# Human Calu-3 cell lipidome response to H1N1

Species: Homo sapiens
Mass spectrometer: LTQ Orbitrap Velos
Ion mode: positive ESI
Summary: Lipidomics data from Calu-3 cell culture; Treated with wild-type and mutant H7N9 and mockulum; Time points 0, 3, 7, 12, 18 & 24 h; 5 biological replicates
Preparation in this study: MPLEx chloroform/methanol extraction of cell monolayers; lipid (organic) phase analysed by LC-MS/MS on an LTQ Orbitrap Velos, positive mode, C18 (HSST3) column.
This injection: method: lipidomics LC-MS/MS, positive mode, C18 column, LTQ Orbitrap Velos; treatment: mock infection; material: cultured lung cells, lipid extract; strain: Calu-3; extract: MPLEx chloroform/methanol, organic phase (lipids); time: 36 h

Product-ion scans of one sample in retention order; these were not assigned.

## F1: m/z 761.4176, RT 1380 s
mz = [183.976,185.049,282.105,379.342,503.384,504.246,505.146,506.247,547.495,576.684,700.370,701.481,702.481,703.391,704.273,705.605,717.186,729.651,742.882,743.603,744.602];
RelativeIntensity = [38.99,3.89,2.05,1.27,1.10,1.48,2.42,2.64,1.18,1.52,1.95,1.56,18.01,100.00,1.60,1.14,1.24,2.41,2.15,3.76,5.27];

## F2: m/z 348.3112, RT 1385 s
mz = [135.980,151.148,161.893,198.104,200.079,205.175,205.977,226.010,245.185,263.020,273.217,274.173,288.192,304.344,306.212,308.678,313.271,316.054,321.102,330.243,331.355,339.020];
RelativeIntensity = [100.00,3.81,2.10,1.31,1.54,2.34,2.18,1.49,2.40,2.86,3.43,3.70,5.94,5.08,7.71,8.27,3.57,3.29,2.09,5.75,19.79,7.71];

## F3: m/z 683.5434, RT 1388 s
mz = [341.351,369.226,371.291,383.721,497.703,527.405,559.216,580.363,585.602,609.661,622.249,623.381,624.436,625.433,627.377,628.370,632.434,639.400,651.557,665.376,666.396,677.805];
RelativeIntensity = [8.48,16.57,17.62,5.87,6.08,5.16,5.06,7.72,10.30,7.29,6.88,9.35,5.37,5.03,100.00,13.62,6.09,8.28,5.08,33.37,8.92,6.15];

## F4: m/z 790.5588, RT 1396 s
mz = [184.042,476.355,486.259,548.428,591.379,605.635,649.510,687.313,692.448,702.340,710.835,716.780,728.661,731.657,734.552,754.432,755.521,760.593,772.558,773.691,781.627,790.555];
RelativeIntensity = [12.63,6.06,4.85,7.17,14.11,100.00,5.17,7.04,9.54,7.51,4.69,4.81,5.25,24.49,5.06,18.47,5.13,6.60,18.33,32.62,4.89,98.44];

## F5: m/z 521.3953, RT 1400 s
mz = [184.018,223.166,283.340,295.247,297.174,309.215,327.217,401.318,417.235,425.384,433.333,447.316,459.222,460.316,461.340,462.382,463.283,478.341,485.444,487.369,503.303,504.324];
RelativeIntensity = [13.25,4.83,9.97,7.35,5.21,6.26,8.92,10.70,4.78,5.64,7.58,14.06,8.86,13.94,31.75,15.22,12.91,23.49,6.55,4.84,100.00,32.17];

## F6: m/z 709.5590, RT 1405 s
mz = [229.980,457.026,485.451,502.800,519.253,551.136,563.457,584.570,585.786,623.949,637.053,652.622,661.525,666.200,679.170,680.150,681.758,686.820,689.215,691.386,692.542,695.255];
RelativeIntensity = [57.73,25.87,39.02,34.88,44.34,57.40,56.26,32.89,99.34,45.17,48.79,51.99,30.35,98.29,53.61,38.11,65.34,50.47,23.74,100.00,28.34,31.46];

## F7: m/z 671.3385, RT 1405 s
mz = [181.026,182.029,183.031,189.030,245.094,246.097,283.110,284.113,285.115,313.120,314.123,315.126,369.182,370.186,371.189,503.149,557.208,558.209,559.212,614.271,615.274,671.337];
RelativeIntensity = [18.05,5.04,2.70,2.31,5.04,3.78,7.43,7.31,3.40,15.14,17.61,10.30,35.96,58.15,45.46,2.99,3.27,20.87,49.34,22.81,100.00,58.35];

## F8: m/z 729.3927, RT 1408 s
mz = [423.438,469.366,546.025,557.503,564.027,579.935,594.492,635.214,637.747,642.251,643.631,669.538,670.544,671.437,673.509,680.676,683.651,694.392,699.270,711.525,712.701,720.566];
RelativeIntensity = [3.78,3.64,4.81,4.10,3.60,5.16,3.88,3.18,3.12,3.39,3.52,17.82,54.98,100.00,3.13,3.73,7.28,6.61,8.58,14.54,16.33,5.36];

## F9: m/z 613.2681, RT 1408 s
mz = [147.117,175.016,181.026,189.031,227.047,231.078,239.047,241.063,245.094,257.058,283.110,297.125,313.120,314.124,327.136,369.183,370.187,383.199,501.144,557.207,558.210,613.270];
RelativeIntensity = [1.66,5.72,22.88,15.22,14.65,1.29,3.62,5.16,11.00,4.90,13.48,3.05,100.00,9.63,2.64,20.00,2.39,1.28,4.86,17.90,3.22,2.76];

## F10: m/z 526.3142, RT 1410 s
mz = [167.932,228.158,241.058,300.980,330.017,362.955,381.129,413.999,452.128,465.306,466.386,468.086,469.153,470.174,471.177,483.549,494.141,507.475,508.289,518.413];
RelativeIntensity = [3.35,5.71,1.27,6.87,3.33,11.32,5.40,3.62,4.56,100.00,14.67,3.31,12.30,87.83,40.05,1.43,6.52,5.13,16.36,5.06];

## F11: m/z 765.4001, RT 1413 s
mz = [97.076,124.056,125.096,139.915,162.880,167.952,184.073,191.143,220.902,226.185,258.799,308.870,314.246,327.175,345.190,376.234,454.664,614.256,667.470,758.840];
RelativeIntensity = [100.00,2.76,4.02,3.25,2.96,2.75,3.92,5.31,3.12,3.25,3.40,3.41,3.17,10.53,4.93,3.20,2.91,3.68,37.60,3.41];

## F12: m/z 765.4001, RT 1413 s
mz = [481.374,484.302,540.347,580.693,587.057,619.163,623.821,636.183,667.590,669.199,687.475,691.619,692.372,705.450,707.280,712.487,721.629,729.575,730.530,746.339,747.574,748.327];
RelativeIntensity = [2.98,5.06,2.37,2.53,5.38,3.87,2.40,15.84,100.00,5.24,2.43,5.51,4.19,6.87,25.27,5.16,4.22,2.89,5.15,4.25,13.61,4.56];

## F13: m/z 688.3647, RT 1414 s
mz = [255.251,264.105,285.114,330.039,346.149,405.327,406.431,430.209,433.116,450.436,497.096,555.583,560.577,627.247,628.392,629.488,637.102,652.252,657.932,660.541,661.263,670.539];
RelativeIntensity = [20.00,15.88,15.42,13.82,16.13,48.84,13.69,11.74,12.43,13.29,11.97,12.13,21.47,26.15,26.02,24.42,23.34,11.86,12.08,100.00,37.64,26.45];

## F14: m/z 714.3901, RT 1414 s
mz = [181.026,189.031,227.047,245.094,251.138,283.109,297.124,313.120,339.172,353.187,369.182,383.197,501.143,557.205,613.268,669.331];
RelativeIntensity = [8.78,1.38,1.37,4.88,1.11,8.31,1.25,24.15,2.70,2.20,66.41,2.76,2.71,50.54,100.00,58.79];

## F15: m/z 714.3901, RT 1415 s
mz = [251.164,435.149,545.891,574.643,604.292,613.277,613.962,635.095,638.185,653.517,654.256,655.260,657.475,658.458,659.415,669.526,670.412,679.262,691.629,696.362,699.004,709.026];
RelativeIntensity = [8.56,5.87,7.71,4.87,5.43,12.10,4.45,5.30,7.68,4.23,4.37,4.81,8.77,18.36,5.43,100.00,7.18,6.90,7.89,12.73,5.62,5.04];

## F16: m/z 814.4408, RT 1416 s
mz = [184.000,208.031,316.910,407.352,523.046,608.021,629.807,669.324,673.363,676.568,692.448,694.347,711.282,716.811,727.647,755.552,778.397,780.946,784.374,791.903,796.535,797.560];
RelativeIntensity = [9.36,6.71,9.52,7.82,7.94,17.70,17.34,18.93,10.55,7.00,8.74,17.60,50.09,22.44,11.98,42.71,6.97,9.58,17.14,7.95,100.00,13.40];

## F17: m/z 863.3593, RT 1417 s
mz = [194.932,198.018,408.220,528.265,589.366,644.531,655.410,657.147,669.398,696.387,725.794,739.873,776.619,802.469,803.492,804.508,819.577,820.867,840.846,845.140,845.752,853.620];
RelativeIntensity = [100.00,16.39,10.91,13.12,11.20,12.24,11.77,11.37,99.16,10.85,13.96,13.31,88.73,17.62,30.47,12.78,15.39,19.62,13.12,34.72,73.25,21.76];

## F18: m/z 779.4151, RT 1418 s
mz = [389.181,441.491,456.894,481.421,493.114,524.222,529.306,594.026,607.329,609.920,676.210,681.590,683.687,694.391,706.305,719.523,720.600,727.588,751.324,761.595,764.332,770.056];
RelativeIntensity = [31.15,30.01,25.73,26.97,25.11,31.54,34.11,23.98,43.20,38.76,31.89,35.06,34.27,100.00,29.77,25.11,31.57,28.32,27.74,97.14,27.31,67.58];

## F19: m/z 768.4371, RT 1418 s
mz = [100.112,146.981,184.073,313.119,369.182,557.204,613.268,669.330,678.263,709.511];
RelativeIntensity = [100.00,1.52,14.21,2.97,10.47,6.43,22.49,15.16,1.32,2.73];

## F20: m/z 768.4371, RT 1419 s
mz = [183.956,550.388,613.284,669.365,670.498,708.510,709.581,710.517,712.418,732.393,750.402,751.565];
RelativeIntensity = [1.24,1.04,16.63,100.00,5.39,1.14,16.09,1.31,2.70,2.82,2.05,3.03];

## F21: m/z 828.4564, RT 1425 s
mz = [184.058,224.105,430.965,542.286,560.399,643.665,669.460,691.791,730.431,732.479,743.406,768.556,769.564,770.386,772.387,783.717,784.807,795.542,799.563,810.680,811.710,821.353];
RelativeIntensity = [11.92,41.03,11.60,8.74,10.39,12.02,20.55,11.29,14.72,8.58,13.84,16.59,12.33,28.97,15.35,15.62,8.63,8.92,16.75,100.00,27.75,8.88];

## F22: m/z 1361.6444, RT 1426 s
mz = [691.412,692.397,693.378,694.360,695.997,804.670,837.784,905.262,993.572,1074.690,1083.453,1105.569,1164.410,1276.427,1299.884,1301.091,1303.088,1343.324,1344.080];
RelativeIntensity = [31.35,100.00,63.92,1.84,2.59,2.87,1.62,1.22,1.93,2.09,2.06,2.26,2.94,2.11,1.27,3.70,1.38,1.90,1.63];

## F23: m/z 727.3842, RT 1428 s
mz = [362.110,371.254,387.949,389.013,413.183,428.889,548.750,613.586,628.634,634.633,638.721,642.845,666.577,667.486,668.588,669.390,670.246,683.885,691.607,697.716,708.680,710.686];
RelativeIntensity = [5.18,5.89,7.73,5.03,19.53,11.01,4.33,4.69,8.98,20.90,5.37,8.58,10.72,12.65,30.20,100.00,25.42,12.12,7.86,4.92,14.60,11.21];

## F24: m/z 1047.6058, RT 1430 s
mz = [627.274,761.838,763.288,768.458,769.333,788.601,791.210,791.821,796.863,804.615,809.448,815.836,874.691,940.599,960.470,962.654,973.703,991.720,1004.175,1011.868,1016.192,1029.859];
RelativeIntensity = [29.28,40.21,42.58,28.71,29.15,46.90,92.89,78.82,44.76,37.96,28.63,44.27,47.17,28.12,55.24,46.33,100.00,48.24,59.52,41.32,45.49,99.85];

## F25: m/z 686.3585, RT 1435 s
mz = [207.064,227.187,343.153,355.191,357.193,413.170,429.135,430.074,431.138,468.209,582.602,610.684,615.565,625.253,626.247,627.596,630.540,651.561,653.260,654.448,668.350,669.491];
RelativeIntensity = [2.25,2.29,5.05,2.91,3.63,8.81,13.90,13.11,34.67,2.28,2.78,2.56,2.55,5.66,6.54,6.80,3.17,11.63,2.73,2.19,12.43,100.00];

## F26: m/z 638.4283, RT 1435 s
mz = [283.164,284.325,308.211,321.192,355.100,376.978,380.376,383.181,439.524,451.514,465.397,516.899,527.158,541.120,565.479,581.599,582.358,583.295,603.511,619.304,620.464,621.517];
RelativeIntensity = [2.96,2.51,3.74,2.57,1.92,2.05,9.41,4.96,2.66,1.85,2.75,2.29,5.41,2.88,2.57,3.75,22.17,100.00,7.48,2.60,1.93,20.72];

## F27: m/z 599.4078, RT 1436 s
mz = [104.107,133.085,137.157,160.046,208.213,219.174,220.178,221.180,239.282,249.133,295.857,298.202,337.397,417.428,469.194,540.314];
RelativeIntensity = [9.51,3.85,2.01,2.17,1.92,88.53,100.00,40.58,2.36,2.38,2.05,1.93,1.79,2.12,1.74,20.94];

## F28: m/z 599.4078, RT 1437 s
mz = [220.256,242.112,271.218,367.218,380.448,439.798,471.060,475.450,476.485,480.455,505.705,511.473,538.551,539.286,540.372,541.145,543.406,555.205,563.287,569.381,581.407,582.545];
RelativeIntensity = [47.31,11.93,11.92,20.29,11.43,13.85,13.60,20.00,26.55,19.26,15.29,28.88,12.08,12.44,99.94,11.78,11.61,26.75,52.32,28.21,100.00,73.42];

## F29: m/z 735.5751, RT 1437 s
mz = [123.896,131.041,141.820,157.821,184.073,185.076,305.235,309.089,323.242,341.253,379.267,397.280,442.436,571.305,603.425,621.802,661.520];
RelativeIntensity = [2.08,2.61,2.80,2.83,100.00,12.23,6.77,2.69,15.34,6.09,6.24,40.31,3.08,2.39,2.11,2.19,7.04];

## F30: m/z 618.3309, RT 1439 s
mz = [392.120,400.367,458.277,485.127,515.300,531.095,544.372,555.260,559.684,560.489,562.775,573.959,582.369,599.735,600.828,601.471];
RelativeIntensity = [29.40,5.27,14.37,12.21,17.87,15.76,22.10,11.80,32.84,24.15,30.29,52.57,20.38,31.84,49.17,100.00];

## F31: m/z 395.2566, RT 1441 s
mz = [95.086,97.100,123.118,140.973,150.839,261.195,268.930,321.210,334.213,339.220,377.288];
RelativeIntensity = [8.12,4.55,5.18,4.54,4.14,3.81,4.28,100.00,5.11,25.22,4.65];

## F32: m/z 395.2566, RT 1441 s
mz = [135.155,177.155,179.086,191.909,207.022,218.954,253.216,261.282,271.193,321.227,322.241,323.097,329.137,339.116,358.173,367.267,377.352,386.718];
RelativeIntensity = [4.85,6.04,5.79,2.32,5.09,2.57,7.09,4.84,7.67,100.00,5.36,4.44,3.83,5.02,3.65,11.14,32.84,16.44];

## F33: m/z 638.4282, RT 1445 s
mz = [136.088,150.064,160.882,241.062,282.305,303.013,332.260,353.191,354.189,393.084,399.361,525.173,526.181,529.815,581.234,582.242,582.322,631.403];
RelativeIntensity = [5.18,4.50,3.97,5.22,6.09,5.11,4.72,10.29,10.72,5.55,4.71,14.03,35.40,5.33,16.15,100.00,5.94,5.30];

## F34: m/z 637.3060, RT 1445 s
mz = [184.073,323.241,324.246,337.024,353.187,371.264,372.267,373.264,393.086,469.114,525.179,581.240,581.331];
RelativeIntensity = [5.64,1.11,1.98,2.56,8.23,1.19,3.33,1.85,7.92,2.16,26.95,100.00,3.07];

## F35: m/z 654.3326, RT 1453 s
mz = [227.048,297.927,341.129,387.305,388.000,396.159,397.079,398.258,432.166,541.423,556.361,571.003,583.430,594.616,596.930,598.429,607.853,619.247,635.653,636.577,637.326,638.344];
RelativeIntensity = [13.99,18.89,29.37,17.82,15.74,18.12,51.90,100.00,15.45,18.49,12.51,14.93,17.84,32.33,20.41,20.17,18.15,15.49,23.31,26.47,20.78,24.14];

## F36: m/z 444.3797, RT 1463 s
mz = [172.107,195.026,205.190,223.214,257.259,325.263,343.096,367.249,368.215,382.719,384.347,388.369,394.260,401.295,413.507,414.181,417.259,422.763,426.397,427.245,428.250,435.926];
RelativeIntensity = [18.09,15.14,20.48,14.90,18.37,19.47,14.97,29.08,26.93,13.87,57.67,16.88,16.10,13.61,27.86,42.80,16.28,19.34,100.00,59.47,53.76,26.59];

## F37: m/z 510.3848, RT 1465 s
mz = [104.052,125.044,167.984,180.992,181.989,183.095,184.109,240.000,241.126,242.083,338.338,449.230,450.185,451.364,492.352,493.460,510.386];
RelativeIntensity = [4.61,0.60,0.77,2.47,0.62,0.51,1.95,3.64,2.42,1.81,0.80,10.63,0.91,0.95,2.70,4.94,100.00];

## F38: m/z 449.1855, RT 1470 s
mz = [97.005,117.010,147.020,149.036,165.031,179.047,197.057,213.007,243.018,260.975,294.315,295.319,361.096,393.067,417.159];
RelativeIntensity = [1.01,13.77,6.31,1.75,4.58,1.71,2.20,2.01,12.30,1.90,100.00,42.26,1.50,1.94,2.47];

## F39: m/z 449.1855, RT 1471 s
mz = [146.924,151.123,165.051,213.055,239.170,242.970,244.109,294.340,295.270,299.148,353.303,361.139,389.411,393.105,405.312,417.165,419.071,431.306];
RelativeIntensity = [8.07,1.50,1.21,1.66,1.29,100.00,1.03,9.77,23.02,1.76,1.03,1.44,1.40,15.37,1.13,26.03,1.89,5.30];

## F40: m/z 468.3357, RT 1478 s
mz = [294.315,295.319,296.322,312.326,313.329,314.332,392.289,393.296,394.298,450.324,468.335];
RelativeIntensity = [59.13,37.52,100.00,19.81,12.94,47.09,2.40,4.21,14.64,33.42,29.17];

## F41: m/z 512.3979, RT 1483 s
mz = [104.119,105.128,106.123,167.917,184.035,186.141,199.100,269.124,278.058,306.074,310.195,379.281,398.265,435.510,449.340,450.332,451.389,452.388,453.197,468.770,494.376,495.464];
RelativeIntensity = [7.12,20.79,9.37,8.30,4.64,4.43,3.43,2.90,3.35,2.82,3.22,3.02,2.71,3.74,2.65,10.87,100.00,11.54,4.71,5.45,21.78,6.79];

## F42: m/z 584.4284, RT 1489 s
mz = [184.108,219.165,220.071,229.062,285.346,311.266,371.232,481.563,507.466,510.380,511.304,524.404,525.338,526.349,528.197,536.497,541.273,548.494,566.432,567.446,576.017,584.436];
RelativeIntensity = [5.82,37.92,16.55,24.01,5.01,27.44,33.52,4.94,8.69,7.17,4.97,26.88,18.70,27.05,5.17,4.92,5.69,6.30,53.27,56.79,9.48,100.00];

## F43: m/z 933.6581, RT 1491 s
mz = [313.243,448.411,449.431,450.314,466.398,467.355,468.349,545.996,641.408,717.766,718.886,811.518,872.769,873.713,874.755,875.543,887.743,898.622,902.665,903.940,909.666,915.886];
RelativeIntensity = [4.81,4.66,8.75,8.21,86.87,100.00,92.68,3.29,3.24,2.93,3.46,3.54,4.24,4.56,5.79,3.31,5.39,4.45,5.87,4.24,5.11,7.48];

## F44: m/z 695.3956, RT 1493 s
mz = [103.984,104.107,145.997,161.017,184.073,190.115,226.133,303.690,353.188,371.904,424.000,438.925,498.354,506.351,525.221,581.278,597.442,618.552,637.340];
RelativeIntensity = [2.54,4.92,7.69,2.43,18.77,2.63,2.05,3.34,19.37,2.56,2.54,2.75,2.37,6.01,4.81,30.76,2.31,2.58,100.00];

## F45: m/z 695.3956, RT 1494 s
mz = [499.303,505.453,506.395,549.572,572.411,634.373,637.393,639.400,652.273,676.694,677.517];
RelativeIntensity = [1.10,1.78,2.68,1.65,2.95,2.06,100.00,2.02,1.55,2.35,3.82];

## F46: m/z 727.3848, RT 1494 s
mz = [362.797,445.128,493.706,494.778,509.552,513.404,554.625,603.419,628.791,629.591,633.503,639.476,642.799,666.696,667.551,668.819,669.498,684.330,708.594,709.537,710.527,718.157];
RelativeIntensity = [9.38,11.03,11.49,7.64,7.48,8.73,8.68,10.42,11.74,8.42,8.58,10.59,9.23,31.08,76.49,48.31,95.89,13.32,13.92,22.08,12.51,100.00];

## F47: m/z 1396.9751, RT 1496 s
mz = [804.697,884.378,931.615,970.753,971.555,990.214,997.625,1038.643,1043.551,1073.706,1131.196,1162.874,1165.596,1188.889,1190.122,1230.474,1243.705,1272.599,1335.800,1336.782,1340.344,1371.012];
RelativeIntensity = [50.51,30.66,33.56,100.00,47.38,41.23,48.57,45.37,26.59,36.88,39.27,35.64,37.45,25.00,26.98,21.48,27.85,24.13,72.05,73.39,28.68,48.16];

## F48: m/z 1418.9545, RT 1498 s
mz = [611.447,642.510,910.159,953.821,976.564,1076.932,1135.576,1204.135,1240.083,1253.224,1271.161,1297.457,1327.757,1345.704,1357.902,1360.136,1375.000,1376.083,1384.023,1386.294,1400.742,1401.553];
RelativeIntensity = [9.59,11.51,6.96,100.00,5.39,5.16,6.65,14.00,5.85,6.96,5.36,9.51,5.20,7.18,21.02,4.68,8.67,13.45,4.66,8.14,6.57,5.45];

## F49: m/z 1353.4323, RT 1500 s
mz = [423.905,466.052,546.842,696.150,699.021,727.972,788.643,857.334,890.674,953.769,998.731,1024.749,1084.380,1114.327,1183.995,1291.176,1296.092,1325.085,1335.834];
RelativeIntensity = [10.22,14.99,10.17,11.33,49.48,34.77,51.14,16.69,95.47,35.92,26.69,32.39,58.34,43.85,49.14,93.99,75.74,100.00,94.76];

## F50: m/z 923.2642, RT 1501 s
mz = [299.025,304.940,315.057,333.067,415.111,415.140,437.034,477.065,493.096,495.076,511.106,671.137,923.263];
RelativeIntensity = [1.45,1.14,2.90,1.97,1.27,1.21,2.90,35.99,100.00,2.63,9.88,1.44,39.40];

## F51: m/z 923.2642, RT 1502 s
mz = [315.012,477.084,493.142,494.068,671.242];
RelativeIntensity = [1.32,12.13,100.00,2.06,2.33];

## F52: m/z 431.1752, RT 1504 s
mz = [147.021,147.117,148.120,149.036,159.021,161.036,162.039,179.047,180.050,215.083,225.007,225.067,226.011,226.071,243.018,244.021,319.049,320.052,375.112,376.115,414.167,431.174];
RelativeIntensity = [2.28,5.67,5.20,2.18,2.15,100.00,35.77,50.29,16.76,1.88,22.08,3.42,8.36,2.65,15.75,6.04,6.59,7.50,7.95,19.13,3.35,28.69];

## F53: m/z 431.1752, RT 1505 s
mz = [160.965,161.942,178.976,180.053,224.950,225.974,242.997,255.111,256.105,279.047,280.156,311.203,312.190,319.003,320.009,321.938,357.164,358.132,375.101,376.104,414.239,431.178];
RelativeIntensity = [35.18,12.66,8.32,2.87,22.53,7.23,2.71,1.78,2.03,1.54,2.60,4.79,7.07,18.54,14.69,1.40,1.49,1.65,35.45,54.44,3.45,100.00];

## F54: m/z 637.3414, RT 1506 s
mz = [165.031,229.098,239.083,241.062,297.125,337.023,353.187,393.085,469.154,525.153,525.220,581.282,637.342];
RelativeIntensity = [14.22,2.60,2.20,7.90,11.45,1.20,100.00,2.71,1.79,3.34,22.20,88.82,88.09];

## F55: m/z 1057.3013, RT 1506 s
mz = [161.036,177.031,179.047,359.010,359.080,393.016,415.143,420.967,429.158,477.087,515.008,533.151,571.070,611.101,625.117,627.132,645.143,655.136,805.172,879.261,979.313,1057.300];
RelativeIntensity = [5.29,2.80,2.88,2.69,3.74,3.70,19.25,1.69,2.87,2.76,3.11,1.74,7.92,22.86,6.37,18.87,39.18,1.34,21.28,1.52,3.62,100.00];

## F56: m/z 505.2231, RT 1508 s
mz = [108.103,133.061,283.197,375.162,378.154,397.391,405.359,412.127,414.945,417.020,424.147,424.876,444.475,445.369,446.436,448.874,461.279,462.297,487.441,490.169];
RelativeIntensity = [23.75,5.84,3.22,9.96,7.29,7.25,12.30,22.05,27.31,12.37,9.03,8.18,100.00,10.37,14.26,8.30,15.81,26.67,55.35,11.01];

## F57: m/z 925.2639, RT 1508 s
mz = [226.972,288.927,301.024,306.938,317.019,317.055,335.031,335.064,359.081,385.081,415.143,417.109,439.032,477.065,478.068,479.063,493.096,494.100,495.095,497.074,513.105,925.263];
RelativeIntensity = [3.43,2.13,11.02,6.24,3.34,9.42,7.35,5.80,3.06,5.01,3.95,2.28,7.06,8.75,11.15,100.00,7.75,9.70,82.71,6.43,8.64,4.81];

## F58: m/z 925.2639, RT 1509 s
mz = [317.051,439.044,477.106,478.103,479.120,493.157,494.148,495.123,672.315,673.237];
RelativeIntensity = [1.81,1.07,3.52,3.79,12.07,29.59,31.15,100.00,1.00,2.03];

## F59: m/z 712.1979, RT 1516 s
mz = [258.102,311.175,377.265,381.064,388.123,396.287,427.842,469.362,565.782,626.392,628.382,638.691,640.630,650.380,652.396,653.467,667.536,669.526,693.551,694.553,696.252,701.188];
RelativeIntensity = [24.03,25.53,21.11,17.30,21.41,15.27,16.86,23.99,27.55,18.19,23.57,43.44,30.39,23.23,36.33,29.64,21.21,15.63,100.00,34.07,22.42,22.26];

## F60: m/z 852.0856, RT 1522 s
mz = [566.137,567.308,667.669,669.612,679.625,702.141,727.767,729.375,749.054,759.392,763.601,764.586,765.582,774.523,777.229,791.545,792.733,793.661,794.666,796.758,833.991,835.085];
RelativeIntensity = [4.49,4.39,4.49,4.54,4.90,4.77,4.40,5.26,6.34,4.58,7.60,16.03,6.68,4.00,4.33,19.42,22.49,47.34,9.45,6.09,14.31,100.00];

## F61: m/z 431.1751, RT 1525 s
mz = [160.968,178.974,208.918,210.909,215.156,224.968,243.046,255.095,271.110,279.135,281.163,301.080,311.235,312.255,318.995,320.947,335.160,343.077,357.135,367.276,375.086,413.215];
RelativeIntensity = [65.19,12.48,3.89,1.57,3.64,38.16,6.33,5.76,2.44,4.23,2.13,1.75,16.98,6.31,60.64,35.50,22.39,3.28,3.67,2.03,100.00,4.89];

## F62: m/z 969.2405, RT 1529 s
mz = [361.114,523.138,537.107,538.061,539.083,539.740,907.834,908.650,933.515,951.212];
RelativeIntensity = [1.49,1.18,18.54,20.17,100.00,5.53,1.58,1.93,1.19,2.92];

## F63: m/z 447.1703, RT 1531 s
mz = [141.124,159.019,177.080,187.075,205.022,215.146,222.991,241.076,243.124,258.970,271.245,279.077,289.220,307.188,335.105,387.321,389.409,391.112,411.315,429.370,431.058,447.166];
RelativeIntensity = [2.09,1.33,1.17,0.98,0.60,3.16,3.71,2.18,1.14,5.85,3.91,7.28,2.95,1.13,30.25,0.89,0.76,55.86,0.82,2.25,10.10,100.00];
